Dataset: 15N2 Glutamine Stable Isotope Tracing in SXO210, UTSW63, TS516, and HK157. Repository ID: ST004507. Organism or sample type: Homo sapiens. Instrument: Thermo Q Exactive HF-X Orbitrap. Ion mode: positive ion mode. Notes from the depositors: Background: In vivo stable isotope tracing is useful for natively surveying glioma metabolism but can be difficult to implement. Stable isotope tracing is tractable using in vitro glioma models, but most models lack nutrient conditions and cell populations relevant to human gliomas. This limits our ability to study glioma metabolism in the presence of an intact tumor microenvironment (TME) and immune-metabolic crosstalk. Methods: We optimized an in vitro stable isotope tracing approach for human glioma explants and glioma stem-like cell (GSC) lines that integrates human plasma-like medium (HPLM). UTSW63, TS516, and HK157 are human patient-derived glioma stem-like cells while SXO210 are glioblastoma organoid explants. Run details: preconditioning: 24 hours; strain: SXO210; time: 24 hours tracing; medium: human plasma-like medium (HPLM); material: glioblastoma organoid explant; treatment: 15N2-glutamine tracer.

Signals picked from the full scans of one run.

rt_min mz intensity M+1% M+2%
5.64 208.990 8.2e4 - -
5.64 110.060 6.7e4 - -
5.64 208.117 5.8e4 - -
5.64 120.065 5.7e4 - -
5.64 222.083 4.4e4 - -
5.64 305.302 3.8e4 - -
5.64 270.147 3.6e4 - -
5.64 169.096 3.3e4 - -
5.66 232.143 1.3e5 - -
5.66 141.065 6.7e4 - -
5.66 151.096 5.5e4 - -
5.68 198.159 6.1e5 11 -
5.68 178.107 5.2e4 - -
5.68 164.128 4.9e4 - -
5.68 103.054 4.5e4 - -
5.70 146.153 2.2e5 - -
5.70 130.086 1.1e5 - -
5.70 136.112 7.7e4 - -
5.70 129.102 6.6e4 - -
5.70 148.097 5.7e4 - -
5.70 196.117 4.5e4 - -
5.70 120.966 3.5e4 - -
5.70 300.200 3.4e4 - -
5.70 196.096 3.1e4 - -
5.70 103.956 2.9e4 - -
5.71 85.028 2.5e5 - -
5.71 334.221 1.1e5 - -
5.71 403.179 6.1e4 - -
5.71 142.122 4.2e4 - -
5.71 388.126 3.6e4 - -
5.73 118.079 1.4e5 - -
5.73 266.865 7.8e4 - -
5.73 238.128 3.8e4 - -
5.75 155.154 1.2e5 - -
5.75 80.948 7.7e4 - -
5.77 136.096 4.3e5 - -
5.77 176.139 3.1e5 - -
5.77 146.925 1.1e5 - -
5.77 206.066 5.3e4 - -
5.79 199.180 3.8e5 - -
5.79 156.042 2.1e5 - -
5.79 307.043 1.5e5 - -
5.79 199.107 1.4e5 - -
5.79 194.154 6.3e4 - -
5.81 291.069 2.7e5 - -
5.81 213.123 2.4e5 - -
5.81 116.107 1.8e5 - -
5.81 188.128 1.4e5 - -
5.83 117.785 2.8e5 - -
5.83 430.087 1.1e5 - -
5.83 445.164 1.0e5 - -
5.83 184.919 9.2e4 - -
5.85 119.119 7.0e5 - -
5.85 166.122 5.6e5 - -
5.85 137.045 5.3e5 - -
5.85 130.122 2.6e5 - -
5.85 119.123 2.2e5 - -
5.85 136.021 1.8e5 - -
5.85 140.068 1.7e5 - -
5.85 215.102 1.0e5 - -
5.85 157.097 9.9e4 - -
5.85 112.895 9.5e4 - -
5.85 77.832 7.9e4 - -
5.87 113.107 3.8e5 - -
5.87 161.133 3.0e5 - -
5.87 295.102 2.3e5 - -
5.87 419.313 2.0e5 - -
5.87 300.468 1.4e5 - -
5.87 144.065 1.1e5 - -
5.87 118.476 1.0e5 - -
5.87 117.770 1.0e5 - -
5.87 311.133 1.0e5 - -
5.87 89.502 7.6e4 - -
5.89 225.284 5.0e5 - -
5.89 130.122 2.2e5 - -
5.89 97.039 1.6e5 - -
5.89 88.021 1.1e5 - -
5.89 163.968 1.1e5 - -
5.89 250.891 9.6e4 - -
5.89 155.054 9.5e4 - -
5.91 166.107 4.3e5 - -
5.91 162.076 2.8e5 - -
5.91 105.042 2.7e5 - -
5.91 221.083 2.5e5 - -
5.91 328.160 1.2e5 - -
5.91 369.120 1.2e5 - -
5.91 123.079 1.1e5 - -
5.93 114.073 1.5e5 - -
5.95 185.164 4.7e5 - -
5.95 388.225 1.3e5 - -
5.95 615.259 7.3e4 - -
5.96 111.091 5.7e5 - -
5.96 116.070 3.6e5 - -
5.96 161.164 3.0e5 - -
5.96 225.282 2.3e5 - -
5.96 157.133 1.2e5 - -
5.96 185.092 1.1e5 - -
5.96 152.106 1.1e5 - -
5.96 192.944 7.4e4 - -
5.96 166.051 6.8e4 - -
5.96 335.027 6.5e4 - -
5.96 239.148 6.5e4 - -
5.96 132.065 5.9e4 - -
5.98 178.133 2.7e5 - -
5.98 148.096 2.4e5 - -
5.98 118.132 1.5e5 - -
5.98 112.075 7.3e4 - -
5.98 373.097 6.5e4 - -
5.98 309.868 4.5e4 - -
6.00 107.966 3.9e5 - -
6.00 123.940 2.3e5 - -
6.00 215.102 1.1e5 - -
6.00 382.043 7.6e4 - -
6.00 248.910 7.6e4 - -
6.00 138.066 7.0e4 - -
6.00 246.133 4.9e4 - -
6.02 165.050 5.4e5 - -
6.02 118.099 3.8e5 - -
6.02 208.918 1.1e5 - -
6.02 138.054 8.9e4 - -
6.02 377.190 8.3e4 - -
6.02 132.138 7.7e4 - -
6.02 187.057 6.6e4 - -
6.02 293.895 6.6e4 - -
6.02 274.105 6.3e4 - -
6.02 172.115 5.7e4 - -
6.02 526.429 4.6e4 - -
6.02 98.096 4.2e4 - -
6.02 189.969 3.6e4 - -
6.04 174.123 1.6e5 - -
6.04 133.133 1.5e5 - -
6.04 139.914 1.3e5 - -
6.04 96.044 1.1e5 - -
6.04 195.122 8.0e4 - -
6.04 225.029 7.6e4 - -
6.04 546.397 7.4e4 - -
6.04 99.091 6.1e4 - -
6.04 372.103 6.0e4 - -
6.04 383.216 5.4e4 - -
6.04 121.065 4.4e4 - -
6.04 166.086 3.7e4 - -
6.04 344.226 3.5e4 - -
6.06 140.001 6.9e5 - -
6.06 87.092 1.7e5 - -
6.06 125.107 1.7e5 - -
6.06 252.170 1.2e5 - -
6.06 228.231 7.6e4 - -
6.06 120.065 7.0e4 - -
6.06 224.891 5.0e4 - -
6.06 182.128 4.6e4 - -
6.06 203.031 3.8e4 - -
6.06 133.105 3.7e4 - -
6.06 118.079 3.6e4 - -
6.08 248.148 2.2e5 - -
6.08 146.081 9.8e4 - -
6.08 118.084 7.4e4 - -
6.08 159.157 7.0e4 - -
6.08 181.023 5.5e4 - -
6.08 207.995 4.6e4 - -
6.08 139.086 4.4e4 - -
6.08 278.195 3.5e4 - -
6.08 221.073 3.4e4 - -
6.08 147.983 2.8e4 - -
6.10 160.096 1.7e5 - -
6.10 80.948 5.0e4 - -
6.10 142.086 4.4e4 - -
6.10 269.896 3.3e4 - -
6.12 225.282 1.3e5 - -
6.12 212.100 7.9e4 - -
6.12 91.095 6.5e4 - -
6.12 144.102 4.8e4 - -
6.12 168.113 4.8e4 - -
6.12 153.102 4.7e4 - -
6.12 214.180 3.9e4 - -
6.12 80.954 3.0e4 - -
6.14 180.102 4.5e4 - -
6.14 152.948 4.4e4 - -
6.16 212.098 1.1e5 - -
6.16 127.050 1.1e5 - -
6.16 336.192 4.6e4 - -
6.16 146.117 3.8e4 - -
6.16 389.229 3.7e4 - -
6.18 127.086 5.7e4 - -
6.18 246.074 4.0e4 - -
6.18 74.085 3.0e4 - -
6.20 212.089 4.8e4 - -
6.20 112.050 4.6e4 - -
6.20 313.175 4.2e4 - -
6.20 214.098 3.4e4 - -
6.22 101.107 1.8e5 - -
6.22 156.113 6.8e4 - -
6.24 130.050 3.2e4 - -
6.26 198.160 1.0e5 - -
6.26 181.031 8.6e4 - -
6.26 152.056 5.4e4 - -
6.27 206.139 8.1e4 - -
6.27 188.070 5.3e4 - -
6.27 122.547 4.9e4 - -
6.27 108.044 3.9e4 - -
6.27 181.075 3.3e4 - -
6.27 433.329 2.9e4 - -
6.29 205.097 7.0e4 - -
6.29 236.944 5.4e4 - -
6.29 129.066 4.1e4 - -
6.29 314.146 4.1e4 - -
6.29 190.049 3.2e4 - -
6.29 318.889 3.0e4 - -
6.31 212.101 8.3e4 - -
6.31 118.065 4.6e4 - -
6.31 169.096 4.0e4 - -
6.31 155.117 3.5e4 - -
6.31 107.060 2.9e4 - -
6.33 146.980 7.4e5 - -
6.33 150.058 1.2e5 - -
6.33 163.969 6.4e4 - -
6.33 430.089 6.1e4 - -
6.33 388.252 4.1e4 - -
6.33 248.090 3.3e4 - -
6.33 613.243 3.2e4 - -
6.35 206.991 7.1e5 - -
6.35 213.098 3.6e5 - -
6.35 181.023 9.8e4 - -
6.35 212.088 6.3e4 - -
6.35 232.201 5.1e4 - -
6.35 236.148 4.5e4 - -
6.35 396.330 3.1e4 - -
6.37 146.925 6.8e4 - -
6.37 416.211 4.8e4 - -
6.37 141.005 4.5e4 - -
6.37 231.133 3.9e4 - -
6.37 159.076 2.9e4 - -
6.37 158.117 2.9e4 - -
6.39 112.099 1.4e5 - -
6.39 180.983 4.7e4 - -
6.39 156.042 3.9e4 - -
6.41 212.100 8.0e4 - -
6.41 196.117 3.8e4 - -
6.43 94.045 6.0e4 - -
6.43 218.895 4.0e4 - -
6.45 207.992 9.4e4 - -
6.45 178.143 4.2e4 - -
6.47 208.990 4.5e5 - -
6.47 101.071 2.2e5 - -
6.47 164.128 1.8e5 - -
6.47 136.096 1.1e5 - -
6.47 73.076 7.3e4 - -
6.47 246.133 5.0e4 - -
6.47 218.174 3.4e4 - -
6.47 208.133 3.4e4 - -
6.47 249.122 3.3e4 - -
6.47 96.081 3.2e4 - -
6.49 234.133 1.9e5 - -
6.49 196.003 8.6e4 - -
6.49 306.857 7.2e4 - -
6.49 590.424 4.5e4 - -
6.51 316.079 8.3e4 - -
6.51 168.945 8.2e4 - -
6.51 98.071 4.3e4 - -
6.51 248.169 3.3e4 - -
6.53 104.992 4.8e5 - -
6.53 200.996 1.5e5 - -
6.53 114.110 1.3e5 - -
6.53 71.060 1.2e5 - -
6.53 162.899 9.5e4 - -
6.53 118.111 5.0e4 - -
6.53 123.091 4.9e4 - -
6.53 240.180 4.8e4 - -
6.53 173.091 3.3e4 - -
6.53 138.091 3.3e4 - -
6.53 207.995 3.2e4 - -
6.53 376.930 3.1e4 - -
6.53 420.969 2.8e4 - -
6.55 247.003 7.9e4 - -
6.55 290.883 6.1e4 - -
6.55 99.091 5.7e4 - -
6.55 185.092 4.5e4 - -
6.55 109.101 3.2e4 - -
6.57 262.980 4.5e5 - -
6.57 246.206 8.5e4 - -
6.57 372.185 5.3e4 - -
6.57 149.071 4.4e4 - -
6.57 356.068 3.8e4 - -
6.57 377.228 3.7e4 - -
6.57 196.952 3.6e4 - -
6.57 226.143 3.6e4 - -
6.57 382.843 3.2e4 - -
6.57 172.133 2.9e4 - -
6.57 73.077 2.8e4 - -
6.58 195.120 1.1e5 - -
6.58 181.024 9.1e4 - -
6.58 384.918 7.0e4 - -
6.58 388.126 5.4e4 - -
6.58 119.978 3.2e4 - -
6.58 313.113 3.2e4 - -
6.58 299.061 2.9e4 - -
6.60 147.076 2.7e5 - -
6.60 206.077 1.5e5 - -
6.60 184.144 1.4e5 - -
6.60 344.983 7.1e4 - -
6.60 132.138 5.0e4 - -
6.60 200.042 4.0e4 - -
6.60 207.017 3.9e4 - -
6.60 166.054 3.7e4 - -
6.60 96.922 3.5e4 - -
6.60 213.094 3.4e4 - -
6.60 231.143 3.3e4 - -
6.60 146.165 3.3e4 - -
6.60 100.039 3.2e4 - -
6.60 426.986 3.0e4 - -
6.60 484.382 2.9e4 - -
6.62 154.005 4.3e5 - -
6.62 72.081 2.5e5 - -
6.62 185.021 1.5e5 - -
6.62 181.032 1.4e5 - -
6.62 139.017 1.1e5 - -
6.62 234.917 9.3e4 - -
6.62 224.127 9.2e4 - -
6.62 183.061 9.0e4 - -
6.62 97.991 6.3e4 - -
6.62 223.008 4.9e4 - -
6.62 358.882 4.3e4 - -
6.62 103.956 4.3e4 - -
6.62 212.152 4.1e4 - -
6.62 176.139 3.4e4 - -
6.62 297.006 3.4e4 - -
6.62 266.922 3.3e4 - -
6.62 698.252 3.3e4 - -
6.64 70.065 1.5e5 - -
6.64 74.108 1.3e5 - -
6.64 184.919 1.2e5 - -
6.64 112.978 1.2e5 - -
6.64 427.909 1.0e5 - -
6.64 318.947 9.3e4 - -
6.64 302.973 9.2e4 - -
6.64 181.073 6.6e4 - -
6.64 240.065 5.0e4 - -
6.64 229.154 4.9e4 - -
6.64 74.092 3.8e4 - -
6.64 167.081 3.3e4 - -
6.66 199.001 4.7e5 - -
6.66 139.988 6.2e4 - -
6.66 179.994 5.8e4 - -
6.68 213.159 1.1e5 - -
6.68 183.024 5.7e4 - -
6.68 368.945 4.5e4 - -
6.68 230.185 4.2e4 - -
6.68 248.169 3.8e4 - -
6.68 250.177 2.9e4 - -
6.68 378.959 2.8e4 - -
6.70 176.875 9.3e4 - -
6.70 165.965 7.4e4 - -
6.70 204.122 7.3e4 - -
6.70 113.090 6.5e4 - -
6.70 356.855 6.0e4 - -
6.70 73.028 4.9e4 - -
6.70 89.107 3.9e4 - -
6.70 420.969 3.8e4 - -
6.70 324.844 3.3e4 - -
6.70 198.988 2.9e4 - -
6.72 220.970 6.2e4 - -
6.72 124.024 5.5e4 - -
6.72 136.940 5.4e4 - -
6.72 272.159 5.4e4 - -
6.72 229.117 5.2e4 - -
6.72 115.094 5.2e4 - -
6.72 338.966 5.0e4 - -
6.72 326.934 4.8e4 - -
6.72 314.145 4.3e4 - -
6.74 199.038 4.9e5 - -
6.74 102.034 1.5e5 - -
6.74 181.032 1.2e5 - -
6.74 181.033 1.1e5 - -
6.74 212.098 9.3e4 - -
6.74 223.057 8.0e4 - -
6.74 182.025 5.5e4 - -
6.74 248.196 5.3e4 - -
6.74 186.995 4.9e4 - -
6.74 372.103 4.6e4 - -
6.74 222.083 3.3e4 - -
6.74 107.060 3.3e4 - -
6.74 378.901 2.9e4 - -
6.76 166.051 1.4e5 - -
6.76 98.975 7.8e4 - -
6.76 212.101 7.7e4 - -
6.76 132.065 5.3e4 - -
6.76 428.411 4.3e4 - -
6.76 182.190 3.3e4 - -
6.76 193.133 3.0e4 - -
6.78 164.091 4.7e5 - -
6.78 100.075 1.1e5 - -
6.78 332.044 6.2e4 - -
6.78 146.117 5.7e4 - -
6.78 203.102 4.5e4 - -
6.78 332.893 4.0e4 - -
6.78 263.984 4.0e4 - -
6.80 261.087 7.4e4 - -
6.80 118.083 5.6e4 - -
6.80 283.069 4.7e4 - -
6.80 188.091 4.1e4 - -
6.82 239.105 7.4e5 7 -
